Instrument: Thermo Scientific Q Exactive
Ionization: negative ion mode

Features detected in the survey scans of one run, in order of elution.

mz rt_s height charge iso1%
222.016 649 5.4e4 - -
366.055 649 3.9e4 - -
73.029 651 4.1e5 - -
117.115 651 1.8e5 - -
114.937 651 5.7e4 - -
147.946 651 4.9e4 - -
190.040 651 4.8e4 - -
136.863 651 4.1e4 - -
319.128 651 3.9e4 - -
255.133 652 3.3e5 1 12
200.054 652 2.0e5 - -
292.034 652 1.6e5 - -
233.151 652 1.2e5 - -
132.868 652 1.2e5 - -
349.092 652 1.2e5 - -
311.169 652 1.1e5 - -
134.865 652 8.5e4 - -
134.973 652 6.5e4 - -
294.029 652 6.5e4 - -
134.866 652 4.9e4 - -
160.935 652 4.8e4 - -
351.087 652 4.6e4 - -
149.024 652 3.8e4 - -
212.060 653 3.4e5 - -
125.900 653 2.0e5 - -
125.899 653 1.5e5 - -
214.049 653 8.7e4 - -
289.071 653 8.2e4 - -
121.014 653 7.1e4 - -
127.897 653 6.5e4 - -
238.068 653 6.2e4 - -
232.050 653 4.4e4 - -
174.030 653 3.8e4 - -
225.015 655 1.1e5 - -
122.022 655 9.9e4 - -
265.148 655 6.7e4 - -
262.029 655 6.3e4 - -
258.921 655 5.3e4 - -
80.012 655 4.8e4 - -
274.061 655 4.2e4 - -
254.107 655 4.1e4 - -
136.863 655 3.6e4 - -
164.978 655 3.5e4 - -
76.970 656 4.2e5 - -
130.135 656 2.0e5 - -
95.010 656 7.3e4 - -
225.052 656 4.9e4 - -
232.013 656 4.6e4 - -
187.061 656 4.6e4 - -
114.056 658 7.0e4 - -
157.098 658 5.8e4 - -
180.926 658 5.1e4 - -
87.020 658 4.4e4 - -
118.969 658 3.5e4 - -
182.989 659 5.9e4 - -
213.015 659 5.3e4 - -
122.967 660 5.1e4 - -
211.000 662 7.8e4 - -
232.979 662 6.0e4 - -
173.957 662 5.1e4 - -
115.077 663 3.7e5 - -
94.951 663 6.7e4 - -
96.977 665 1.7e5 - -
144.975 665 8.1e4 - -
294.904 665 5.8e4 - -
166.957 665 4.2e4 - -
244.906 665 3.6e4 - -
174.955 665 3.6e4 - -
207.945 666 4.9e4 - -
276.932 666 3.7e4 - -
131.035 667 2.3e5 - -
116.087 669 5.4e4 - -
95.980 670 2.3e5 - -
286.974 670 5.2e4 - -
310.935 670 4.4e4 - -
206.950 670 3.9e4 - -
334.897 670 3.8e4 - -
184.968 670 3.5e4 - -
181.009 672 3.2e5 - -
154.947 672 3.1e5 - -
204.971 672 2.3e5 - -
270.943 672 1.0e5 - -
198.954 672 7.4e4 - -
272.922 672 3.8e4 - -
162.960 673 2.7e5 - -
188.939 673 1.8e5 - -
100.986 675 1.1e5 - -
143.991 675 7.5e4 - -
228.932 676 1.8e5 - -
183.005 676 6.7e4 - -
116.036 676 5.9e4 - -
204.913 676 5.9e4 - -
145.051 678 1.3e5 - -
246.981 678 9.1e4 - -
116.111 679 3.0e5 - -
130.134 679 1.3e5 - -
236.953 680 9.1e4 - -
195.906 680 7.9e4 - -
130.060 680 4.3e4 - -
367.028 680 3.7e4 - -
359.125 682 3.3e5 1 22
130.135 682 1.5e5 - -
131.045 682 1.2e5 - -
283.998 682 4.9e4 - -
91.031 683 2.9e5 - -
207.058 683 2.7e5 - -
116.032 683 2.1e5 - -
116.035 683 6.4e4 - -
286.002 685 7.1e4 - -
474.138 685 3.7e4 - -
221.158 686 1.0e5 - -
378.907 686 1.0e5 - -
248.197 686 7.4e4 - -
220.947 686 7.0e4 - -
114.992 686 4.4e4 - -
117.929 687 3.1e5 - -
94.039 687 1.6e5 - -
475.134 687 1.6e5 - -
116.035 687 6.5e4 - -
101.013 687 4.2e4 - -
160.935 687 3.5e4 - -
76.039 689 2.7e5 - -
207.058 689 2.4e5 - -
219.046 689 5.2e4 - -
259.077 689 3.8e4 - -
158.939 690 2.1e5 - -
158.034 690 1.8e5 - -
251.048 690 1.1e5 - -
407.136 690 4.0e4 - -
145.030 692 3.5e5 - -
357.110 692 2.3e5 1 21
220.948 692 1.4e5 - -
250.076 692 1.4e5 - -
110.045 692 1.4e5 - -
367.154 692 9.3e4 - -
265.148 692 9.2e4 - -
326.097 692 8.0e4 - -
365.147 692 6.2e4 - -
328.104 692 4.7e4 - -
116.888 692 4.3e4 - -
222.944 692 4.2e4 - -
545.209 692 4.0e4 - -
179.038 693 3.5e5 - -
123.005 693 2.0e5 - -
166.997 693 1.9e5 - -
269.059 693 9.3e4 - -
95.976 693 7.0e4 - -
413.116 693 6.8e4 - -
255.090 693 6.1e4 - -
266.076 693 5.3e4 - -
350.155 693 5.3e4 - -
372.160 693 4.6e4 - -
92.025 693 3.9e4 - -
563.221 693 3.7e4 - -
94.039 694 2.9e5 - -
379.383 694 2.5e5 - -
123.092 694 2.2e5 - -
185.104 694 1.3e5 - -
185.046 694 8.8e4 - -
543.193 694 6.7e4 - -
195.051 694 6.1e4 - -
102.020 694 6.0e4 - -
135.030 694 5.2e4 - -
114.016 694 4.4e4 - -
156.027 696 3.9e5 - -
76.039 696 3.8e5 - -
205.051 696 2.2e5 - -
185.050 696 1.2e5 - -
275.108 696 1.0e5 - -
343.075 696 7.9e4 - -
297.153 696 7.0e4 - -
343.066 696 5.6e4 - -
144.027 696 5.1e4 - -
301.152 696 4.7e4 - -
182.066 696 4.6e4 - -
129.039 696 4.5e4 - -
566.234 696 4.4e4 - -
245.055 696 4.0e4 - -
92.026 696 3.8e4 - -
222.047 697 3.2e5 - -
377.139 697 3.1e5 - -
184.153 697 1.6e5 - -
125.053 697 1.5e5 - -
113.024 697 1.3e5 - -
130.135 697 1.2e5 - -
151.059 697 1.0e5 - -
93.039 697 5.8e4 - -
86.025 697 5.4e4 - -
147.048 697 4.7e4 - -
283.053 697 4.5e4 - -
137.987 697 4.3e4 - -
154.001 697 4.0e4 - -
179.038 699 4.1e5 - -
232.077 699 3.4e5 - -
369.153 699 2.9e5 - -
123.092 699 2.7e5 - -
316.171 699 2.6e5 - -
110.045 699 2.3e5 - -
371.387 699 2.2e5 - -
105.072 699 2.2e5 - -
